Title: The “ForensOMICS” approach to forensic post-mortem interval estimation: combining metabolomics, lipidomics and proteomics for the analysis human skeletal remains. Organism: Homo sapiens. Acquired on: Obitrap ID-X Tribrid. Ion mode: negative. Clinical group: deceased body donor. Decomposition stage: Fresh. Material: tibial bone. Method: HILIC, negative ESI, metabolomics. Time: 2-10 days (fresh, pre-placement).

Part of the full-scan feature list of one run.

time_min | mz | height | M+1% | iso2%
2.18 | 697.991 | 3.1e4 | - | -
2.18 | 352.284 | 3.0e4 | - | -
2.19 | 583.117 | 5.0e4 | 34 | -
2.19 | 375.289 | 3.9e4 | - | -
2.19 | 465.321 | 3.2e4 | - | -
2.19 | 588.329 | 3.0e4 | - | -
2.20 | 604.869 | 4.4e4 | - | -
2.20 | 400.907 | 4.1e4 | - | -
2.20 | 479.015 | 2.7e4 | - | -
2.20 | 419.300 | 3.4e4 | - | -
2.20 | 488.321 | 3.2e4 | - | -
2.20 | 672.856 | 2.9e4 | - | -
2.21 | 559.344 | 7.9e4 | - | -
2.21 | 656.883 | 4.7e4 | - | -
2.21 | 684.338 | 3.1e4 | - | -
2.22 | 468.895 | 7.5e4 | - | -
2.22 | 357.299 | 5.7e4 | - | -
2.22 | 443.351 | 4.8e4 | 27 | -
2.22 | 421.046 | 4.8e4 | - | -
2.22 | 517.298 | 3.1e4 | - | -
2.23 | 730.998 | 1.3e5 | 26 | -
2.23 | 375.165 | 9.1e4 | 18 | -
2.23 | 564.328 | 7.6e4 | 42 | -
2.23 | 530.368 | 6.3e4 | 40 | -
2.23 | 480.308 | 5.9e4 | 29 | -
2.23 | 395.242 | 5.2e4 | 31 | -
2.23 | 412.121 | 4.6e4 | - | -
2.24 | 394.294 | 1.2e5 | 29 | -
2.24 | 715.002 | 1.2e5 | - | -
2.24 | 445.258 | 7.4e4 | 29 | -
2.24 | 666.982 | 4.5e4 | - | -
2.24 | 354.300 | 3.1e4 | - | -
2.24 | 504.863 | 3.0e4 | - | -
2.25 | 536.882 | 6.3e4 | - | -
2.25 | 374.905 | 5.0e4 | - | -
2.25 | 407.242 | 4.5e4 | - | -
2.25 | 402.299 | 3.9e4 | 31 | -
2.26 | 560.346 | 3.6e4 | - | -
2.27 | 588.835 | 3.8e4 | - | -
2.27 | 656.821 | 3.4e4 | - | -
2.27 | 716.006 | 3.1e4 | - | -
2.27 | 368.888 | 2.7e4 | - | -
2.28 | 428.315 | 8.9e4 | 38 | -
2.28 | 582.878 | 7.2e4 | - | -
2.28 | 578.866 | 4.6e4 | - | -
2.28 | 650.865 | 4.5e4 | - | -
2.28 | 633.490 | 4.1e4 | 56 | -
2.28 | 662.837 | 3.1e4 | - | -
2.28 | 542.839 | 2.9e4 | - | -
2.29 | 380.315 | 6.0e4 | 30 | -
2.29 | 509.333 | 5.1e4 | 34 | -
2.29 | 510.879 | 4.5e4 | - | -
2.29 | 727.439 | 2.9e4 | 60 | -
2.30 | 370.294 | 3.4e4 | - | -
2.30 | 773.445 | 3.1e4 | 69 | -
2.30 | 725.425 | 2.9e4 | 56 | -
2.33 | 655.471 | 1.1e5 | 50 | 16
2.33 | 497.346 | 5.5e4 | 32 | -
2.33 | 701.552 | 4.4e4 | 46 | -
2.33 | 584.321 | 4.3e4 | 52 | -
2.33 | 427.156 | 4.1e4 | 32 | -
2.33 | 677.453 | 4.0e4 | - | -
2.34 | 507.120 | 8.6e4 | 46 | 32
2.34 | 463.206 | 6.8e4 | 24 | -
2.34 | 497.090 | 2.8e4 | - | -
2.35 | 368.315 | 5.5e4 | - | -
2.35 | 599.180 | 2.7e4 | - | -
2.36 | 538.312 | 5.4e4 | 34 | -
2.36 | 525.301 | 5.0e4 | - | -
2.36 | 391.250 | 4.6e4 | - | -
2.36 | 469.315 | 4.4e4 | 36 | -
2.36 | 772.374 | 4.1e4 | - | -
2.37 | 523.362 | 5.9e4 | 37 | -
2.37 | 377.141 | 5.8e4 | 25 | -
2.37 | 1049.002 | 5.1e4 | 36 | -
2.38 | 609.490 | 4.9e4 | 39 | -
2.38 | 730.327 | 3.2e4 | - | -
2.39 | 394.331 | 1.3e5 | 30 | -
2.39 | 734.135 | 3.8e4 | - | -
2.39 | 735.132 | 3.3e4 | 61 | -
2.40 | 718.415 | 1.3e5 | - | -
2.40 | 669.456 | 1.0e5 | 54 | -
2.40 | 457.315 | 5.1e4 | 32 | -
2.40 | 740.436 | 3.7e4 | 62 | -
2.40 | 658.137 | 3.2e4 | - | -
2.41 | 744.290 | 9.4e4 | 36 | -
2.41 | 812.277 | 6.1e4 | 41 | -
2.41 | 657.136 | 4.6e4 | - | -
2.41 | 592.291 | 3.8e4 | - | -
2.41 | 682.257 | 3.2e4 | - | -
2.41 | 948.250 | 3.1e4 | - | -
2.41 | 535.384 | 2.8e4 | - | -
2.42 | 733.134 | 5.6e4 | - | -
2.42 | 660.280 | 3.8e4 | - | -
2.42 | 670.286 | 3.3e4 | - | -
2.42 | 598.287 | 3.2e4 | - | -
2.43 | 703.431 | 6.7e4 | - | -
2.43 | 880.264 | 5.0e4 | 33 | -
2.43 | 480.307 | 4.7e4 | - | -
2.43 | 769.411 | 4.4e4 | 59 | -
2.43 | 530.300 | 3.3e4 | - | -
2.43 | 666.275 | 2.9e4 | - | -
2.43 | 750.245 | 2.7e4 | 52 | -
2.44 | 702.319 | 4.5e4 | - | -
2.44 | 421.103 | 2.9e4 | - | -
2.45 | 493.068 | 1.1e5 | 36 | 26
2.45 | 416.282 | 9.3e4 | - | -
2.45 | 719.418 | 5.9e4 | - | -
2.45 | 560.321 | 4.9e4 | - | -
2.46 | 419.255 | 1.2e5 | - | -
2.46 | 634.332 | 9.5e4 | 41 | -
2.46 | 361.273 | 9.0e4 | 28 | -
2.46 | 443.347 | 7.2e4 | - | -
2.46 | 642.376 | 5.8e4 | - | -
2.46 | 379.320 | 5.2e4 | - | -
2.46 | 575.180 | 4.7e4 | - | -
2.46 | 705.138 | 4.2e4 | - | -
2.46 | 651.473 | 4.2e4 | - | -
2.46 | 711.155 | 3.8e4 | - | -
2.46 | 875.586 | 3.6e4 | - | -
2.46 | 355.259 | 3.3e4 | - | -
2.46 | 798.562 | 2.9e4 | - | -
2.46 | 466.326 | 2.7e4 | - | -
2.46 | 799.001 | 2.7e4 | - | -
2.47 | 501.176 | 7.9e4 | 33 | -
2.47 | 388.209 | 5.7e4 | - | -
2.48 | 433.189 | 1.1e5 | 28 | -
2.48 | 569.163 | 8.6e4 | - | -
2.48 | 507.193 | 8.1e4 | - | -
2.48 | 663.501 | 5.3e4 | - | -
2.48 | 612.264 | 3.1e4 | - | -
2.48 | 575.120 | 3.0e4 | - | -
2.48 | 649.125 | 2.8e4 | - | -
2.48 | 358.149 | 2.8e4 | - | -
2.49 | 677.552 | 1.2e5 | 45 | -
2.49 | 505.210 | 1.2e5 | 30 | -
2.49 | 916.630 | 8.6e4 | 66 | 34
2.49 | 679.531 | 8.3e4 | - | -
2.49 | 557.455 | 6.3e4 | 40 | -
2.49 | 697.440 | 6.0e4 | 59 | -
2.49 | 637.150 | 5.9e4 | - | -
2.49 | 802.545 | 5.8e4 | - | -
2.49 | 684.423 | 5.6e4 | - | -
2.49 | 643.168 | 5.3e4 | - | -
2.49 | 803.547 | 4.8e4 | - | -
2.49 | 874.584 | 4.7e4 | - | -
2.49 | 471.330 | 4.5e4 | - | -
2.49 | 693.454 | 4.0e4 | - | -
2.49 | 891.520 | 4.0e4 | - | -
2.49 | 649.370 | 3.9e4 | - | -
2.49 | 420.258 | 3.8e4 | - | -
2.49 | 779.142 | 3.7e4 | - | -
2.49 | 571.343 | 3.6e4 | - | -
2.49 | 587.135 | 3.0e4 | - | -
2.49 | 361.162 | 2.9e4 | - | -
2.50 | 634.490 | 1.4e5 | - | -
2.50 | 641.374 | 1.1e5 | - | -
2.50 | 497.346 | 6.5e4 | - | -
2.50 | 507.439 | 5.8e4 | - | -
2.50 | 562.248 | 4.8e4 | - | -
2.50 | 601.375 | 4.6e4 | - | -
2.50 | 565.394 | 4.5e4 | - | -
2.50 | 421.128 | 4.3e4 | 44 | -
2.50 | 889.507 | 4.2e4 | - | -
2.50 | 519.148 | 3.2e4 | - | -
2.50 | 1009.585 | 3.0e4 | - | -
2.51 | 451.309 | 1.4e5 | - | -
2.51 | 422.326 | 1.1e5 | 31 | -
2.51 | 585.489 | 6.5e4 | 58 | -
2.51 | 438.268 | 4.0e4 | - | -
2.51 | 372.115 | 3.5e4 | - | -
2.51 | 590.362 | 3.4e4 | - | -
2.51 | 441.193 | 2.8e4 | - | -
2.51 | 451.162 | 2.7e4 | - | -
2.52 | 592.360 | 4.8e4 | - | -
2.52 | 546.279 | 3.3e4 | - | -
2.52 | 384.274 | 3.1e4 | - | -
2.52 | 398.264 | 2.8e4 | - | -
2.53 | 733.561 | 1.3e5 | 71 | 22
2.53 | 429.172 | 8.2e4 | 43 | -
2.53 | 629.388 | 6.3e4 | - | -
2.53 | 703.568 | 5.1e4 | - | -
2.53 | 459.204 | 5.0e4 | - | -
2.53 | 553.034 | 4.9e4 | - | -
2.53 | 828.563 | 4.8e4 | - | -
2.53 | 608.401 | 4.5e4 | - | -
2.53 | 502.327 | 4.0e4 | - | -
2.53 | 723.461 | 3.9e4 | - | -
2.53 | 681.455 | 3.9e4 | - | -
2.53 | 676.390 | 3.4e4 | - | -
2.53 | 413.265 | 3.2e4 | - | -
2.53 | 372.300 | 2.7e4 | - | -
2.53 | 697.487 | 2.7e4 | - | -
2.54 | 533.456 | 8.5e4 | - | -
2.54 | 618.351 | 7.4e4 | - | -
2.54 | 468.342 | 6.9e4 | 38 | -
2.54 | 411.269 | 6.4e4 | - | -
2.54 | 628.383 | 6.2e4 | - | -
2.54 | 707.470 | 6.2e4 | - | -
2.54 | 725.480 | 3.7e4 | - | -
2.54 | 361.124 | 3.7e4 | - | -
2.54 | 437.240 | 3.1e4 | - | -
2.54 | 481.347 | 2.9e4 | - | -
2.55 | 439.282 | 1.3e5 | - | -
2.55 | 410.290 | 1.2e5 | - | -
2.55 | 483.326 | 1.0e5 | - | -
2.55 | 465.221 | 7.6e4 | - | -
2.55 | 422.289 | 7.0e4 | 41 | -
2.55 | 485.346 | 6.9e4 | 31 | -
2.55 | 440.284 | 6.3e4 | - | -
2.55 | 519.389 | 6.0e4 | - | -
2.55 | 365.224 | 5.9e4 | - | -
2.55 | 441.279 | 5.8e4 | - | -
2.55 | 409.290 | 5.2e4 | - | -
2.55 | 713.472 | 5.0e4 | - | -
2.55 | 700.622 | 5.0e4 | - | -
2.55 | 522.318 | 4.9e4 | - | -
2.55 | 625.260 | 4.8e4 | - | -
2.55 | 495.150 | 4.2e4 | - | -
2.55 | 763.494 | 4.0e4 | - | -
2.55 | 749.480 | 3.8e4 | - | -
2.55 | 431.190 | 3.7e4 | - | -
2.55 | 498.352 | 3.6e4 | - | -
2.55 | 607.324 | 3.4e4 | - | -
2.55 | 489.341 | 3.4e4 | - | -
2.55 | 660.308 | 3.3e4 | - | -
2.55 | 739.494 | 3.2e4 | - | -
2.55 | 476.156 | 3.1e4 | - | -
2.55 | 664.426 | 3.1e4 | - | -
2.55 | 650.411 | 3.0e4 | - | -
2.55 | 818.538 | 2.9e4 | - | -
2.55 | 694.430 | 2.9e4 | - | -
2.55 | 921.598 | 2.7e4 | - | -
2.56 | 592.321 | 1.1e5 | 35 | -
2.56 | 763.574 | 9.6e4 | - | -
2.56 | 502.269 | 9.0e4 | 28 | -
2.56 | 652.426 | 7.0e4 | 52 | -
2.56 | 511.362 | 6.9e4 | 34 | -
2.56 | 375.255 | 6.7e4 | - | -
2.56 | 612.390 | 5.8e4 | - | -
2.56 | 737.479 | 5.7e4 | - | -
2.56 | 477.156 | 5.5e4 | - | -
2.56 | 409.342 | 5.1e4 | - | -
2.56 | 427.161 | 5.0e4 | - | -
2.56 | 689.516 | 4.9e4 | - | -
2.56 | 365.130 | 4.5e4 | - | -
2.56 | 676.463 | 4.4e4 | - | -
2.56 | 418.305 | 3.8e4 | - | -
2.56 | 677.462 | 3.8e4 | - | -
2.56 | 581.389 | 3.8e4 | 48 | -
2.56 | 718.363 | 3.2e4 | - | -
2.56 | 695.434 | 3.0e4 | - | -
2.56 | 662.449 | 2.7e4 | - | -
2.56 | 527.288 | 1.3e5 | 46 | -
2.56 | 387.285 | 1.3e5 | - | -
2.56 | 433.331 | 1.3e5 | 35 | -
2.56 | 528.342 | 1.2e5 | 30 | -
2.56 | 650.607 | 1.2e5 | 31 | -
2.56 | 392.279 | 1.1e5 | - | -
2.56 | 578.368 | 1.0e5 | 40 | -
2.56 | 415.206 | 9.9e4 | - | -
2.56 | 437.266 | 9.8e4 | - | -
2.56 | 480.342 | 9.6e4 | - | -
2.56 | 610.416 | 8.9e4 | - | -
2.56 | 421.297 | 8.8e4 | - | -
2.56 | 439.340 | 8.7e4 | - | -
2.56 | 649.438 | 8.7e4 | 52 | -
2.56 | 805.621 | 8.6e4 | 70 | 31
2.56 | 469.127 | 8.5e4 | 29 | -
2.56 | 395.289 | 8.4e4 | - | -
2.56 | 422.111 | 8.4e4 | - | -
2.56 | 506.358 | 8.1e4 | - | -
2.56 | 721.484 | 7.2e4 | - | -
2.56 | 778.545 | 7.2e4 | 41 | -
2.56 | 572.342 | 6.9e4 | 41 | -
2.56 | 622.416 | 6.8e4 | - | -
2.56 | 409.189 | 6.7e4 | - | -
2.56 | 447.144 | 6.2e4 | 37 | -
2.56 | 653.552 | 6.1e4 | 54 | -
2.56 | 642.394 | 6.0e4 | 53 | -
2.56 | 612.298 | 5.9e4 | - | -
2.56 | 381.335 | 5.8e4 | - | -
2.56 | 577.395 | 5.8e4 | - | -
2.56 | 382.330 | 5.6e4 | - | -
2.56 | 603.410 | 5.5e4 | - | -
2.56 | 806.537 | 5.4e4 | - | -
2.56 | 483.193 | 5.3e4 | - | -
2.56 | 873.734 | 5.2e4 | - | -
2.56 | 359.261 | 5.0e4 | - | -
2.56 | 695.470 | 4.7e4 | - | -
2.56 | 733.484 | 4.7e4 | - | -
2.56 | 463.325 | 4.7e4 | - | -
2.56 | 804.522 | 4.6e4 | - | -
2.56 | 474.156 | 4.6e4 | - | -
2.56 | 892.631 | 4.5e4 | - | -
2.56 | 656.491 | 4.5e4 | - | -
2.56 | 475.155 | 4.4e4 | - | -
2.56 | 465.168 | 4.3e4 | - | -
2.56 | 755.142 | 4.3e4 | - | -
2.56 | 496.337 | 4.3e4 | - | -
2.56 | 719.469 | 4.1e4 | - | -
2.56 | 708.475 | 4.1e4 | - | -
2.56 | 569.389 | 4.1e4 | - | -
2.56 | 619.167 | 4.0e4 | - | -
2.56 | 498.304 | 3.9e4 | - | -
2.56 | 376.106 | 3.8e4 | - | -
2.56 | 512.333 | 3.5e4 | - | -
2.56 | 567.373 | 3.5e4 | - | -
2.56 | 748.646 | 3.4e4 | - | -
2.56 | 711.351 | 3.4e4 | - | -
2.56 | 683.470 | 3.2e4 | - | -
2.56 | 640.426 | 3.1e4 | - | -
2.56 | 780.521 | 3.1e4 | - | -
2.56 | 778.506 | 3.1e4 | - | -
2.56 | 555.373 | 3.0e4 | - | -
2.56 | 553.394 | 3.0e4 | - | -
2.56 | 706.474 | 3.0e4 | - | -
2.56 | 397.330 | 2.9e4 | - | -
2.56 | 575.378 | 2.9e4 | - | -
2.56 | 680.457 | 2.9e4 | - | -
2.57 | 370.242 | 8.8e4 | - | -
2.57 | 363.264 | 8.2e4 | - | -
2.57 | 545.164 | 7.6e4 | - | -
2.57 | 681.138 | 6.8e4 | - | -
2.57 | 430.331 | 5.5e4 | - | -
2.57 | 666.441 | 5.3e4 | - | -
2.57 | 505.334 | 5.1e4 | - | -
2.57 | 749.125 | 5.0e4 | - | -
2.57 | 579.410 | 4.9e4 | - | -
2.57 | 383.290 | 4.8e4 | - | -
2.57 | 687.155 | 4.7e4 | - | -
2.57 | 765.509 | 4.5e4 | - | -
2.57 | 477.176 | 4.1e4 | - | -
2.57 | 551.180 | 3.8e4 | - | -
2.57 | 375.208 | 3.6e4 | - | -
2.57 | 447.310 | 3.2e4 | - | -
2.57 | 751.495 | 3.1e4 | - | -
2.57 | 471.157 | 3.0e4 | - | -
2.57 | 728.296 | 3.0e4 | - | -
2.58 | 648.431 | 4.2e4 | - | -
2.58 | 678.441 | 4.2e4 | 40 | -
2.58 | 433.363 | 3.6e4 | - | -
2.58 | 915.371 | 3.5e4 | - | -
2.58 | 591.410 | 3.3e4 | - | -
2.58 | 704.456 | 2.9e4 | 65 | -
2.59 | 355.284 | 6.2e4 | - | -
2.59 | 768.555 | 6.1e4 | 39 | -
2.59 | 424.276 | 4.3e4 | - | -
2.59 | 522.353 | 3.6e4 | - | -
2.59 | 593.364 | 3.4e4 | - | -
2.59 | 364.209 | 3.4e4 | - | -
2.61 | 368.279 | 1.2e5 | - | -
2.61 | 551.379 | 1.1e5 | - | -
2.61 | 395.264 | 8.7e4 | - | -
2.61 | 594.337 | 8.1e4 | - | -
2.61 | 613.150 | 7.8e4 | - | -
2.61 | 572.256 | 7.3e4 | 45 | -
2.61 | 661.398 | 7.2e4 | 30 | -
2.61 | 362.245 | 6.4e4 | - | -
2.61 | 406.344 | 5.5e4 | - | -
2.61 | 565.409 | 5.2e4 | - | -
2.61 | 428.311 | 4.6e4 | - | -
2.61 | 396.257 | 3.8e4 | - | -
2.61 | 531.328 | 3.4e4 | - | -
2.61 | 779.397 | 3.2e4 | - | -
2.61 | 434.302 | 3.1e4 | - | -
2.61 | 377.364 | 3.0e4 | - | -
2.61 | 351.185 | 1.1e5 | - | -
2.61 | 423.273 | 8.9e4 | - | -
2.61 | 482.331 | 8.9e4 | - | -
2.61 | 389.158 | 8.5e4 | - | -
2.61 | 387.161 | 8.5e4 | - | -
2.61 | 466.300 | 7.6e4 | - | -
2.61 | 484.329 | 6.3e4 | - | -
2.61 | 640.243 | 6.3e4 | - | -
2.61 | 657.507 | 6.2e4 | - | -
2.61 | 419.351 | 5.0e4 | - | -
2.61 | 757.451 | 4.9e4 | - | -
2.61 | 358.250 | 4.9e4 | - | -
2.61 | 419.172 | 4.6e4 | - | -
2.61 | 708.230 | 4.5e4 | - | -
2.61 | 361.250 | 4.4e4 | - | -
2.61 | 539.379 | 3.5e4 | - | -
2.61 | 355.263 | 3.2e4 | - | -
2.61 | 634.416 | 3.2e4 | - | -
2.61 | 893.633 | 3.1e4 | - | -
2.61 | 477.341 | 2.8e4 | - | -
2.61 | 389.264 | 2.7e4 | - | -
2.62 | 352.188 | 1.2e5 | - | -
2.62 | 772.483 | 9.0e4 | - | -
2.62 | 636.432 | 7.8e4 | - | -
2.62 | 416.300 | 6.7e4 | - | -
2.62 | 683.460 | 6.1e4 | 50 | 90
2.62 | 552.461 | 5.6e4 | - | -
2.62 | 686.427 | 5.4e4 | - | -
2.62 | 709.485 | 5.3e4 | 45 | -
2.62 | 606.322 | 5.1e4 | - | -
2.62 | 561.301 | 4.6e4 | - | -
2.62 | 662.324 | 4.4e4 | - | -
2.62 | 534.282 | 4.2e4 | - | -
